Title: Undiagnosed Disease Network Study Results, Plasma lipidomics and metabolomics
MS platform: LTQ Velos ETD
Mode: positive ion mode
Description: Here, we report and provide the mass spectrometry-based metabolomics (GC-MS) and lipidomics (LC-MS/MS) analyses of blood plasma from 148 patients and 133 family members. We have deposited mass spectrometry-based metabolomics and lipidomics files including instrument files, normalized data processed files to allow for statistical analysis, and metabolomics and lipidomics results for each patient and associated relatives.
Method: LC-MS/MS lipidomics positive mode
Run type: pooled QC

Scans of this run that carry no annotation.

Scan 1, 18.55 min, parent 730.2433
183.9855: 68,
237.0013: 17,
681.0092: 100,
711.4815: 6

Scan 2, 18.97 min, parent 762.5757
124.9996: 4,
184.0730: 100,
185.0767: 45,
186.0774: 46,
187.0811: 12

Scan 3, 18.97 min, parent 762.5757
183.9853: 100,
185.0302: 55,
186.0088: 61,
186.9977: 14

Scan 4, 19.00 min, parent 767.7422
183.9851: 100,
185.1341: 19,
224.8245: 8,
398.1389: 7,
502.5611: 7,
529.4066: 6,
556.5045: 7,
573.6785: 10,
625.4482: 19,
626.5102: 33,
638.5433: 5,
708.4353: 21,
733.0632: 9,
749.7457: 18

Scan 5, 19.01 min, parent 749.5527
184.0499: 18,
359.2619: 26,
360.2314: 32,
388.2352: 10,
389.2408: 16,
390.2318: 100,
391.2806: 75,
502.3871: 7,
608.4702: 16,
625.6478: 10,
731.5016: 28

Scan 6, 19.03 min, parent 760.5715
183.9937: 100,
185.0081: 30,
186.0260: 12

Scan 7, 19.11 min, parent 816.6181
184.0413: 5,
502.4034: 6,
503.4774: 5,
504.3834: 10,
505.4429: 4,
515.6985: 5,
674.7547: 35,
675.5085: 23,
757.4799: 10,
758.6570: 100,
799.6823: 5

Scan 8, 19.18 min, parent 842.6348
146.9817: 16,
184.0731: 100,
637.5173: 10,
659.5006: 46,
783.4934: 7

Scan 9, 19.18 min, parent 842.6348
184.0517: 6,
659.4412: 11,
783.3812: 100,
784.4839: 82,
810.5306: 5

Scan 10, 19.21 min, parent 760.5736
183.9763: 100,
184.9795: 31,
185.9937: 10

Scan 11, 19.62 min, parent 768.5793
183.9779: 100,
184.9846: 24,
185.9939: 7,
527.2646: 8,
528.2427: 5,
709.3625: 10

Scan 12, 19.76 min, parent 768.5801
183.9796: 100,
184.9944: 23,
185.9939: 9,
527.2429: 7,
528.2615: 5,
627.4396: 17,
709.4033: 10

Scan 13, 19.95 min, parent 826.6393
183.9461: 29,
462.4459: 12,
464.3373: 28,
603.5307: 20,
643.3987: 7,
766.5325: 25,
767.4523: 100,
768.5455: 53,
782.6722: 9,
783.5562: 13,
794.5902: 58,
797.0403: 7,
808.6142: 24,
809.6992: 8

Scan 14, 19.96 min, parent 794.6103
184.0083: 83,
611.4941: 24,
734.6973: 8,
735.4592: 100

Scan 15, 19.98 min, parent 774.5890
184.0310: 100,
185.0206: 22,
186.0177: 8,
390.2092: 14,
650.4537: 7,
715.4695: 5

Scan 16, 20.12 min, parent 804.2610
237.0510: 25,
754.4654: 16,
755.1622: 100

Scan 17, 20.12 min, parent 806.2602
146.9817: 5,
184.0730: 10,
237.0791: 100,
238.0797: 26,
239.0755: 26,
311.0972: 5,
623.5002: 11

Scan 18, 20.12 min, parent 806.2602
236.9941: 13,
237.9958: 5,
238.9841: 5,
623.4142: 5,
747.3635: 26,
756.1765: 12,
757.0922: 100

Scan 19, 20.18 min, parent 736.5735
184.0730: 100,
185.0766: 25,
186.0773: 10

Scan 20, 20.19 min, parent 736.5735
184.0158: 100,
184.9918: 29,
186.0059: 10

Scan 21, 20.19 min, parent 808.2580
146.9815: 7,
184.0730: 86,
237.0791: 100,
238.0795: 46,
239.0754: 68,
240.0765: 14,
241.0733: 5,
313.0944: 6,
624.5031: 12

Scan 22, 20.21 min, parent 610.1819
147.0656: 5,
149.0448: 15,
221.0843: 31,
239.0949: 10,
266.9989: 12,
281.0511: 20,
285.0096: 19,
299.0615: 13,
355.0698: 100,
400.9842: 16,
415.0366: 11

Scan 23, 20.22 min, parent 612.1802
355.0870: 56,
356.0831: 37,
357.0666: 100,
373.1116: 5,
579.0651: 7,
594.9413: 5

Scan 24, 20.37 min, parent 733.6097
184.0730: 100,
185.0766: 26,
186.0773: 11

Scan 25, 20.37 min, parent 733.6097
183.9723: 100,
184.9895: 33,
185.9514: 11,
715.4973: 18

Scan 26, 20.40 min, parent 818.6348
184.0939: 22,
677.5734: 5,
759.6339: 29,
760.6856: 100

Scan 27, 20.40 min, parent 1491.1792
731.5087: 51,
760.4824: 86,
774.6094: 9,
943.5297: 100

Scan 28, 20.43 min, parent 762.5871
184.0471: 100,
185.0324: 29,
186.0559: 11

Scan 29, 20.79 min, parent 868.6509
502.3054: 7,
808.5164: 13,
809.4837: 31,
810.5046: 100

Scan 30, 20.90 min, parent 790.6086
184.0730: 100,
185.0767: 42,
186.0775: 39,
187.0810: 9

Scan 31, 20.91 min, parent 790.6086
184.0161: 100,
185.0107: 44,
185.9958: 44,
187.0201: 13,
649.5049: 7

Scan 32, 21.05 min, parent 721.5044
184.0310: 100,
185.2090: 13,
239.0512: 10,
277.1952: 16,
280.1992: 73,
283.2869: 14,
538.2380: 10,
579.4221: 10,
580.4283: 48,
597.6223: 86,
661.4367: 46,
685.6024: 57,
694.3632: 26,
703.7426: 48

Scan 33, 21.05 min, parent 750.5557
92.9341: 4,
146.9816: 100,
184.0730: 49,
361.2715: 9,
387.2900: 25,
495.2181: 7,
551.3302: 7,
603.5251: 12,
604.5390: 28,
607.3963: 6,
625.5163: 10,
626.5174: 54,
645.8135: 4,
696.8370: 5

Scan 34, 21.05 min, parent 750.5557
184.0943: 5,
361.1831: 5,
364.2697: 16,
390.2263: 16,
392.2495: 5,
625.4484: 70,
626.4441: 100,
663.3784: 9,
732.5632: 6

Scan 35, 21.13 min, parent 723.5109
184.1580: 7,
598.4553: 18,
599.5315: 100,
625.4879: 15,
663.5283: 7,
664.4625: 24,
665.5565: 5,
705.0416: 7,
705.7489: 11,
706.5359: 6

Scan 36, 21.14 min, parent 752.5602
363.3014: 11,
364.2415: 16,
389.3124: 8,
390.2617: 31,
611.5036: 100,
734.5350: 7

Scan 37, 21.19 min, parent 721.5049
184.0732: 100,
185.0769: 27,
186.0777: 16

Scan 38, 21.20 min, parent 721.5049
183.9577: 100,
185.0204: 35,
185.9971: 21,
480.3122: 5,
481.4041: 6,
597.6231: 7

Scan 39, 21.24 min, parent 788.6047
184.0731: 100,
185.0767: 23,
186.0775: 7

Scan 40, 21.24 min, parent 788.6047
183.9915: 100,
184.9691: 24,
185.9593: 7,
504.0661: 7

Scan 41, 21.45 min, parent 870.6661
811.5997: 25,
812.5799: 100

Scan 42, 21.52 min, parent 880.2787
163.0600: 5,
223.0632: 4,
237.0790: 100,
238.0795: 25,
239.0754: 22,
311.0978: 4

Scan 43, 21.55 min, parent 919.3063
141.0466: 6,
146.9817: 35,
180.0276: 6,
196.0230: 6,
382.8235: 6,
418.7125: 7,
491.2438: 7,
513.2791: 6,
526.1010: 6,
629.5544: 16,
651.5320: 100,
687.8389: 7,
775.5262: 63,
834.6000: 38

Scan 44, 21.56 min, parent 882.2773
163.0600: 4,
223.0640: 5,
237.0792: 100,
238.0798: 42,
239.0757: 58,
240.0771: 11,
313.0953: 4

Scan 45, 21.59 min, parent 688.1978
342.9683: 15,
343.9574: 6,
345.0326: 6,
355.0506: 7,
356.1025: 8,
357.0139: 21,
358.0497: 11,
359.0263: 10,
428.9759: 21,
430.0820: 29,
431.0431: 100,
432.0308: 52,
432.9953: 85,
449.1698: 6

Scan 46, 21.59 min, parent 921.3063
347.1988: 5,
490.3383: 6,
493.4227: 4,
532.2603: 4,
738.5529: 7,
768.3393: 7,
833.1533: 6,
835.5372: 100,
836.7656: 24,
860.4985: 7,
861.6847: 11,
862.5112: 6,
889.6491: 4

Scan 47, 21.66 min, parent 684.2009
149.0447: 28,
207.0322: 10,
221.0842: 46,
225.0427: 28,
239.0948: 12,
266.9984: 10,
281.0510: 19,
285.0095: 15,
299.0612: 13,
341.0173: 100,
355.0694: 56,
359.0282: 63,
400.9839: 17,
429.0879: 27

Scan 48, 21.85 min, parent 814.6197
183.9734: 100,
184.9946: 21,
185.9688: 4

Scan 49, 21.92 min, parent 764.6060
184.0469: 100,
185.0033: 28,
186.0387: 11

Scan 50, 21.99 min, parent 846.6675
183.9378: 11,
786.5262: 5,
787.5151: 25,
788.5358: 100

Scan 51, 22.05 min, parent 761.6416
183.9739: 100,
184.9820: 33,
186.0001: 14,
743.5428: 19

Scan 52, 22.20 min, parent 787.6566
183.9940: 100,
185.0057: 24,
185.9616: 8,
769.4910: 19

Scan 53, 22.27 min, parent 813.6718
184.0385: 100,
185.0023: 24,
186.0998: 8,
794.6004: 9,
795.6656: 23

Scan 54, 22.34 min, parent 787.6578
183.9785: 100,
184.9938: 27,
186.0265: 9,
769.5949: 20

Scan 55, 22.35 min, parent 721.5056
162.9461: 5,
184.0730: 43,
185.0763: 6,
337.2715: 5,
395.7726: 4,
403.2984: 22,
403.8009: 9,
412.3031: 48,
412.8044: 11,
416.3064: 36,
416.8064: 13,
425.3104: 100,
425.8128: 32,
528.3126: 5

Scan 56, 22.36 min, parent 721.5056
183.9899: 5,
337.2148: 9,
339.2398: 5,
412.2919: 22,
425.3338: 100,
580.3875: 13,
661.4958: 8,
691.9850: 4,
703.5433: 7

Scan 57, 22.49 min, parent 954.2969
223.0634: 5,
237.0792: 100,
238.0798: 24,
239.0756: 19,
311.0976: 5

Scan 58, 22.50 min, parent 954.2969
237.1362: 13,
238.0811: 4,
683.1516: 5,
904.5750: 28,
905.2023: 100

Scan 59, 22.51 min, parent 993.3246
234.9914: 16,
649.6086: 20,
670.4943: 18,
833.5925: 16,
890.8587: 24,
908.5772: 20,
933.7015: 58,
934.5421: 23,
935.6279: 18,
939.5747: 15,
963.6389: 18,
974.8105: 40,
975.6436: 100,
976.6199: 30

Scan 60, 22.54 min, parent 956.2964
163.0598: 4,
223.0631: 5,
237.0791: 100,
238.0795: 41,
239.0755: 47,
240.0764: 8,
311.0964: 4
